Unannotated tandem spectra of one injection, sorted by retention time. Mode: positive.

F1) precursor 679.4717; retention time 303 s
[
133.989 / 100
147.090 / 52
173.105 / 83
199.007 / 57
214.067 / 62
216.023 / 18
276.205 / 80
281.887 / 50
286.945 / 70
295.152 / 48
332.966 / 72
337.869 / 83
337.917 / 67
339.257 / 77
367.945 / 33
390.960 / 62
438.201 / 48
500.093 / 47
500.761 / 22
541.245 / 40
544.816 / 15
564.133 / 52
573.084 / 55
590.099 / 48
594.919 / 37
598.337 / 42
605.402 / 45
637.390 / 58
665.685 / 53
671.583 / 58
677.357 / 50
677.440 / 23
]

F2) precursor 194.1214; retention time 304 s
[
78.897 / 45
102.926 / 33
106.067 / 32
120.077 / 38
123.015 / 27
134.059 / 100
149.967 / 37
150.051 / 49
150.059 / 27
150.068 / 81
151.057 / 79
155.990 / 40
158.097 / 26
173.058 / 28
189.036 / 21
191.945 / 19
]

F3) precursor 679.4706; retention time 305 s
[
117.973 / 60
171.087 / 65
213.921 / 57
222.058 / 57
239.153 / 55
274.870 / 82
305.937 / 37
316.852 / 58
318.168 / 68
332.854 / 63
342.656 / 83
343.877 / 100
350.217 / 90
362.802 / 70
374.056 / 82
387.238 / 72
394.826 / 53
403.195 / 65
404.791 / 48
423.175 / 42
427.151 / 62
446.876 / 72
447.301 / 40
450.168 / 72
461.235 / 50
477.826 / 63
489.046 / 63
492.109 / 45
494.802 / 50
495.094 / 88
513.778 / 55
528.938 / 42
548.007 / 62
603.469 / 50
620.177 / 60
629.081 / 48
]

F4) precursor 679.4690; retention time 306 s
[
111.044 / 3
145.076 / 4
146.085 / 3
155.032 / 3
155.106 / 3
163.119 / 4
200.084 / 3
252.855 / 3
252.976 / 3
270.051 / 2
279.150 / 3
334.872 / 2
359.251 / 2
371.838 / 2
379.054 / 3
383.145 / 4
428.749 / 3
429.281 / 3
454.426 / 4
470.061 / 2
478.795 / 2
479.054 / 3
484.694 / 3
487.305 / 3
505.377 / 2
511.233 / 4
522.554 / 3
542.273 / 3
543.743 / 4
554.362 / 3
569.226 / 3
603.372 / 3
646.583 / 3
652.808 / 2
665.531 / 3
679.460 / 100
]

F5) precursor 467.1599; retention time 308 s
[
52.001 / 22
99.098 / 32
110.983 / 21
120.855 / 35
133.094 / 21
145.078 / 29
146.078 / 34
148.057 / 35
159.090 / 37
160.089 / 26
172.080 / 31
172.098 / 74
173.106 / 100
174.118 / 20
176.878 / 19
186.071 / 22
202.068 / 25
214.066 / 25
214.132 / 25
220.132 / 23
227.099 / 23
231.151 / 20
243.086 / 27
244.094 / 39
250.075 / 26
257.118 / 26
261.904 / 24
273.115 / 26
289.134 / 31
331.219 / 28
333.243 / 23
368.217 / 20
386.848 / 24
398.128 / 22
415.002 / 26
434.004 / 23
]

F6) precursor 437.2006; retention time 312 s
[
110.012 / 88
125.966 / 74
131.006 / 59
144.026 / 92
159.088 / 67
165.948 / 61
169.056 / 73
170.993 / 79
177.031 / 71
178.924 / 56
190.017 / 67
191.951 / 89
197.111 / 53
202.096 / 65
214.070 / 58
217.244 / 100
227.102 / 67
238.848 / 74
259.106 / 80
259.135 / 56
264.105 / 58
274.161 / 53
285.134 / 55
303.121 / 99
304.130 / 62
310.311 / 67
320.167 / 59
331.218 / 65
334.166 / 62
335.368 / 71
357.315 / 73
379.325 / 97
393.211 / 68
398.728 / 56
405.226 / 65
412.270 / 61
]

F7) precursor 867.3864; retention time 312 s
[
77.031 / 4
109.922 / 4
128.982 / 4
159.093 / 4
183.940 / 6
200.763 / 4
209.137 / 3
238.817 / 4
266.167 / 4
298.722 / 4
330.006 / 4
344.941 / 4
354.169 / 4
375.401 / 4
417.377 / 4
437.184 / 4
438.183 / 5
440.186 / 5
447.655 / 4
451.998 / 4
453.165 / 100
454.022 / 7
454.171 / 41
455.168 / 18
455.233 / 4
456.171 / 6
465.194 / 4
506.519 / 4
510.693 / 5
561.211 / 4
581.121 / 5
585.457 / 4
658.648 / 5
685.884 / 4
745.864 / 4
788.210 / 4
]

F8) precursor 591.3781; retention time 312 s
[
130.060 / 66
143.003 / 51
148.058 / 58
158.970 / 53
180.036 / 23
181.114 / 58
200.084 / 49
203.139 / 53
218.058 / 33
229.107 / 57
258.149 / 51
265.070 / 59
289.161 / 27
292.021 / 23
344.147 / 41
353.095 / 22
366.131 / 52
405.152 / 53
416.975 / 33
418.863 / 38
419.845 / 37
436.952 / 43
437.188 / 32
439.193 / 49
446.986 / 27
466.912 / 66
487.344 / 80
503.312 / 53
527.786 / 46
534.400 / 39
545.371 / 71
546.372 / 41
571.237 / 30
582.023 / 18
589.374 / 24
591.370 / 100
]

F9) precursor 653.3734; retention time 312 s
[
89.121 / 13
143.001 / 8
178.789 / 8
182.959 / 7
226.958 / 9
231.099 / 9
238.138 / 9
240.108 / 10
244.952 / 9
250.179 / 9
315.218 / 6
316.934 / 11
327.160 / 10
338.656 / 8
354.836 / 7
366.028 / 10
378.178 / 6
392.654 / 9
413.143 / 8
431.089 / 7
431.151 / 6
436.411 / 9
437.194 / 100
438.193 / 27
439.192 / 7
439.247 / 7
440.228 / 7
452.904 / 8
471.270 / 7
516.525 / 9
532.345 / 8
564.445 / 7
579.343 / 8
581.208 / 6
583.133 / 6
650.400 / 8
]

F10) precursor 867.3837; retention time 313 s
[
51.991 / 5
132.993 / 7
173.105 / 6
202.133 / 5
224.014 / 4
229.113 / 4
231.196 / 5
255.181 / 7
275.944 / 7
277.951 / 5
308.907 / 4
311.241 / 4
315.165 / 5
323.165 / 4
348.978 / 4
384.896 / 5
385.123 / 5
414.009 / 4
421.657 / 7
437.202 / 7
452.734 / 6
453.053 / 5
453.093 / 4
453.167 / 100
453.305 / 6
454.169 / 29
455.167 / 24
455.219 / 5
457.056 / 4
460.189 / 4
503.151 / 5
627.934 / 5
642.838 / 8
688.022 / 5
691.949 / 5
709.143 / 6
]

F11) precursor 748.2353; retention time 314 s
[
63.913 / 15
84.927 / 15
129.050 / 16
145.075 / 19
147.090 / 15
148.056 / 47
148.084 / 20
149.060 / 18
159.088 / 22
171.087 / 16
172.098 / 26
174.112 / 16
200.087 / 57
201.085 / 15
202.132 / 20
203.139 / 18
229.112 / 100
230.115 / 23
241.062 / 19
242.169 / 15
266.101 / 31
277.139 / 15
348.074 / 17
349.082 / 16
377.121 / 39
378.120 / 34
437.199 / 41
438.209 / 18
439.172 / 19
457.554 / 20
524.159 / 44
525.132 / 16
525.162 / 20
540.870 / 23
549.204 / 36
687.292 / 16
]

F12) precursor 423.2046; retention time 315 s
[
99.060 / 23
120.088 / 28
128.046 / 32
135.083 / 32
169.091 / 28
171.061 / 6
192.945 / 24
207.979 / 28
241.996 / 26
242.916 / 26
265.122 / 22
267.041 / 24
281.269 / 14
286.891 / 27
297.087 / 15
313.197 / 15
314.339 / 6
314.671 / 10
316.888 / 21
350.385 / 28
354.431 / 30
367.224 / 24
394.273 / 30
397.183 / 20
398.358 / 32
423.200 / 100
]

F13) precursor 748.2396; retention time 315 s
[
74.915 / 26
87.982 / 32
95.021 / 26
147.097 / 33
148.057 / 57
149.059 / 32
159.094 / 29
160.093 / 28
172.059 / 30
173.109 / 31
175.077 / 36
187.123 / 29
194.860 / 47
200.084 / 40
201.076 / 26
202.088 / 30
229.112 / 100
235.162 / 33
266.094 / 62
266.167 / 26
267.087 / 40
311.150 / 28
344.904 / 31
358.851 / 51
366.900 / 27
377.109 / 59
377.131 / 28
394.060 / 26
394.194 / 37
438.197 / 29
462.463 / 37
487.775 / 29
524.154 / 58
525.124 / 29
525.165 / 31
589.021 / 31
]

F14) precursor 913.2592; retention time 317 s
[
46.025 / 26
107.968 / 18
133.985 / 23
141.844 / 17
145.075 / 100
146.079 / 18
171.092 / 19
172.096 / 15
173.108 / 73
174.115 / 18
248.912 / 17
251.131 / 21
339.170 / 17
355.883 / 16
381.259 / 16
407.198 / 14
436.321 / 23
458.791 / 14
462.105 / 16
498.227 / 18
508.721 / 13
516.205 / 13
527.700 / 19
577.209 / 14
592.166 / 17
605.080 / 27
644.112 / 18
650.010 / 15
701.432 / 15
766.691 / 14
786.307 / 19
786.419 / 23
789.357 / 22
812.966 / 13
849.273 / 16
869.848 / 13
]

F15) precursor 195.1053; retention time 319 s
[
93.037 / 18
94.044 / 23
95.044 / 25
121.028 / 100
122.037 / 22
128.946 / 35
138.957 / 25
139.042 / 26
143.003 / 25
149.056 / 16
150.018 / 6
151.058 / 22
152.063 / 22
167.066 / 19
185.016 / 22
]

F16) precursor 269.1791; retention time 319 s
[
80.911 / 53
100.897 / 62
107.084 / 55
110.002 / 46
111.077 / 35
121.105 / 55
123.077 / 34
125.097 / 39
133.101 / 46
137.010 / 34
137.094 / 43
139.078 / 41
140.107 / 38
149.144 / 46
151.144 / 40
160.118 / 54
167.145 / 100
170.099 / 34
173.123 / 37
182.055 / 45
183.085 / 51
195.135 / 53
195.928 / 20
198.118 / 36
209.148 / 42
222.108 / 37
226.056 / 57
234.854 / 39
245.055 / 32
254.291 / 34
256.027 / 8
]

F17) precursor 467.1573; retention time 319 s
[
55.895 / 35
101.949 / 30
131.068 / 31
145.082 / 43
148.050 / 29
159.091 / 33
160.098 / 40
166.061 / 37
172.092 / 37
174.072 / 29
186.074 / 56
186.098 / 47
187.076 / 41
188.055 / 29
196.968 / 32
200.063 / 32
201.079 / 34
202.071 / 38
202.138 / 37
210.119 / 29
211.081 / 30
214.068 / 30
214.089 / 28
215.101 / 100
220.040 / 30
229.081 / 29
243.092 / 40
254.123 / 28
262.242 / 46
295.210 / 33
321.910 / 47
339.228 / 36
380.908 / 34
408.262 / 33
435.185 / 28
460.155 / 34
]

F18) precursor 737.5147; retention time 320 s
[
155.069 / 94
155.958 / 100
200.918 / 73
225.046 / 63
226.955 / 90
238.836 / 62
241.059 / 69
245.061 / 67
271.804 / 71
330.740 / 79
379.275 / 54
424.072 / 65
437.177 / 44
437.206 / 75
447.444 / 58
473.204 / 56
492.865 / 73
497.546 / 77
520.918 / 56
525.935 / 56
539.115 / 52
546.262 / 96
568.396 / 46
582.201 / 63
599.813 / 69
606.696 / 77
607.093 / 42
618.795 / 90
622.847 / 71
629.361 / 81
631.870 / 44
669.723 / 67
679.576 / 73
704.777 / 50
730.862 / 60
732.349 / 62
]

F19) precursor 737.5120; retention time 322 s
[
77.033 / 85
123.081 / 59
158.962 / 64
175.003 / 81
230.168 / 58
251.115 / 56
258.901 / 58
263.136 / 70
281.987 / 81
283.956 / 59
303.228 / 54
339.902 / 83
341.217 / 58
348.283 / 86
378.085 / 54
383.016 / 59
404.951 / 81
419.164 / 61
427.872 / 75
437.185 / 58
448.969 / 100
463.302 / 64
504.270 / 56
527.584 / 75
551.292 / 83
563.382 / 61
570.000 / 54
595.686 / 59
601.408 / 58
617.375 / 61
627.310 / 54
658.229 / 78
677.067 / 54
695.099 / 63
731.647 / 56
735.529 / 75
]

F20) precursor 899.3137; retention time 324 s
[
142.970 / 17
144.928 / 15
145.076 / 100
146.078 / 18
147.097 / 15
159.092 / 20
166.954 / 18
173.106 / 79
175.122 / 24
278.107 / 20
304.136 / 19
424.798 / 15
429.776 / 15
436.956 / 18
457.975 / 18
461.907 / 23
462.219 / 16
465.228 / 16
515.155 / 22
599.252 / 18
599.291 / 16
603.977 / 15
613.305 / 21
614.288 / 22
663.222 / 16
670.201 / 23
677.247 / 20
679.253 / 18
687.437 / 14
769.381 / 18
771.380 / 18
772.851 / 19
774.307 / 21
837.333 / 18
853.644 / 16
897.563 / 18
]

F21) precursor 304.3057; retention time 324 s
[
78.957 / 27
91.055 / 53
92.061 / 33
110.025 / 21
121.063 / 23
127.001 / 21
131.086 / 29
146.071 / 20
148.923 / 13
151.070 / 5
160.113 / 18
174.138 / 26
175.148 / 13
188.030 / 20
189.151 / 18
190.097 / 20
191.089 / 18
201.887 / 21
204.170 / 24
204.882 / 19
212.236 / 100
212.271 / 27
213.242 / 19
215.792 / 11
217.180 / 13
221.883 / 22
225.058 / 29
242.076 / 24
254.987 / 26
256.945 / 22
279.084 / 7
288.160 / 18
302.290 / 28
]

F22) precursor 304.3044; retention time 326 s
[
51.989 / 16
72.969 / 5
86.066 / 19
91.054 / 49
92.057 / 15
114.095 / 13
132.920 / 21
142.072 / 16
147.102 / 15
154.139 / 4
163.018 / 13
176.037 / 16
176.917 / 18
185.130 / 18
202.949 / 12
212.236 / 100
213.212 / 4
213.238 / 24
214.245 / 9
221.880 / 13
222.964 / 14
226.113 / 15
302.283 / 10
304.304 / 12
]

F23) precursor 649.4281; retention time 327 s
[
112.051 / 56
117.054 / 74
139.075 / 46
168.977 / 66
233.061 / 69
274.851 / 64
317.771 / 62
323.215 / 56
326.969 / 100
334.235 / 43
337.107 / 85
338.916 / 74
339.206 / 52
339.235 / 59
380.838 / 74
386.839 / 75
411.260 / 79
412.759 / 79
427.864 / 46
429.850 / 93
437.194 / 49
443.793 / 52
478.161 / 41
483.249 / 79
486.264 / 43
487.291 / 51
504.107 / 48
518.214 / 43
526.798 / 66
542.310 / 39
545.369 / 59
547.313 / 64
603.405 / 57
605.427 / 46
605.485 / 39
647.439 / 39
]

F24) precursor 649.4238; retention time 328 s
[
153.088 / 16
155.072 / 15
158.060 / 12
191.956 / 14
258.718 / 11
271.154 / 20
280.935 / 14
299.820 / 17
299.996 / 13
301.166 / 14
336.049 / 10
343.877 / 13
344.117 / 12
349.130 / 19
350.280 / 11
379.173 / 15
385.982 / 15
409.035 / 16
437.169 / 14
437.195 / 16
438.213 / 11
439.214 / 16
460.804 / 16
487.304 / 18
525.205 / 12
547.361 / 12
554.882 / 10
557.661 / 14
600.783 / 10
603.412 / 33
604.413 / 13
605.426 / 12
608.766 / 16
623.487 / 12
646.147 / 14
649.416 / 100
]

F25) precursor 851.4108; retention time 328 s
[
78.957 / 7
217.071 / 7
278.987 / 5
303.113 / 8
325.146 / 9
339.136 / 8
353.136 / 9
359.956 / 6
388.202 / 11
391.952 / 7
392.327 / 8
405.159 / 10
405.741 / 9
430.060 / 9
436.756 / 7
436.981 / 6
437.189 / 100
438.191 / 16
439.149 / 5
439.205 / 6
440.190 / 6
455.806 / 8
464.867 / 8
496.752 / 5
503.941 / 8
512.101 / 6
531.587 / 6
544.973 / 6
549.256 / 7
628.941 / 7
651.272 / 7
675.984 / 6
705.278 / 6
776.568 / 7
807.994 / 18
809.014 / 5
]

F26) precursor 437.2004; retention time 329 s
[
94.982 / 96
98.975 / 41
107.082 / 78
133.061 / 81
134.062 / 81
134.944 / 65
152.077 / 80
153.016 / 85
154.025 / 72
159.095 / 74
190.954 / 61
207.029 / 57
209.938 / 100
214.918 / 37
216.113 / 83
226.211 / 59
227.050 / 74
234.936 / 56
238.903 / 35
242.033 / 85
247.090 / 52
278.861 / 63
303.124 / 80
307.083 / 41
327.242 / 93
332.868 / 52
335.145 / 80
339.220 / 87
350.981 / 44
368.358 / 83
373.325 / 59
392.315 / 74
395.214 / 72
409.965 / 87
418.879 / 50
435.347 / 83
]

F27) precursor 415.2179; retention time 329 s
[
56.023 / 19
87.928 / 11
105.071 / 29
105.971 / 22
110.148 / 4
119.089 / 49
133.067 / 100
134.076 / 24
135.085 / 26
144.098 / 22
149.044 / 16
149.129 / 22
150.191 / 7
173.102 / 15
173.128 / 22
175.014 / 9
210.082 / 30
210.105 / 23
237.947 / 20
243.124 / 23
272.197 / 19
288.870 / 15
292.984 / 23
305.040 / 29
320.886 / 22
331.232 / 25
332.850 / 23
337.116 / 17
337.159 / 12
355.177 / 19
356.014 / 17
387.297 / 16
397.147 / 19
413.317 / 22
]

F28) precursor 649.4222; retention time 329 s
[
146.097 / 100
263.116 / 61
307.918 / 57
314.158 / 45
322.142 / 61
325.139 / 31
336.984 / 39
350.884 / 82
353.865 / 39
354.127 / 25
374.129 / 57
376.867 / 25
385.044 / 78
392.173 / 49
393.901 / 61
409.123 / 55
414.179 / 75
416.056 / 67
419.816 / 59
431.320 / 53
433.265 / 49
435.160 / 75
437.189 / 67
437.255 / 53
475.505 / 57
488.161 / 63
492.834 / 65
503.339 / 69
505.310 / 41
505.556 / 51
506.868 / 33
573.265 / 61
585.798 / 92
603.383 / 96
604.393 / 37
611.125 / 55
]

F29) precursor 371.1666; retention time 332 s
[
111.880 / 5
152.045 / 10
178.826 / 5
183.071 / 6
183.096 / 5
195.094 / 8
196.062 / 6
196.082 / 7
197.095 / 5
198.085 / 6
208.075 / 12
210.088 / 8
211.086 / 5
213.916 / 6
221.070 / 5
225.077 / 8
226.086 / 20
236.070 / 13
239.081 / 30
240.082 / 6
252.066 / 20
253.098 / 23
254.081 / 41
256.088 / 7
266.007 / 5
268.095 / 32
269.105 / 7
270.038 / 6
270.077 / 100
271.080 / 16
272.081 / 7
284.091 / 62
285.093 / 16
310.148 / 13
312.153 / 7
326.139 / 24
]

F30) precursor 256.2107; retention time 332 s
[
49.900 / 19
100.095 / 23
112.116 / 13
131.068 / 19
134.940 / 11
138.095 / 16
140.926 / 14
156.077 / 20
157.088 / 10
158.100 / 14
163.959 / 4
168.072 / 18
170.096 / 16
171.103 / 100
172.107 / 30
173.114 / 26
184.064 / 21
184.116 / 37
185.122 / 23
197.103 / 21
212.147 / 14
213.238 / 26
252.947 / 15
]

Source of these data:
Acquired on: maXis
Preparation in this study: Stock compounds (10 mM DMSO) pooled per row into methanol, diluted to 10 µM; Kinetex C18 column, 7 min water-acetonitrile gradient with 0.1% formic acid; Bruker maXis qTOF, positive ESI, data-dependent MS/MS.
Study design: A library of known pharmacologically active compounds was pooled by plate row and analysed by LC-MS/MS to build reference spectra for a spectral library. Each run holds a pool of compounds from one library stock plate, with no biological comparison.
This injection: run type: standard; extract: methanol; dose: 10 µM
Title: NIH Pharmacologically Active Library
Accession: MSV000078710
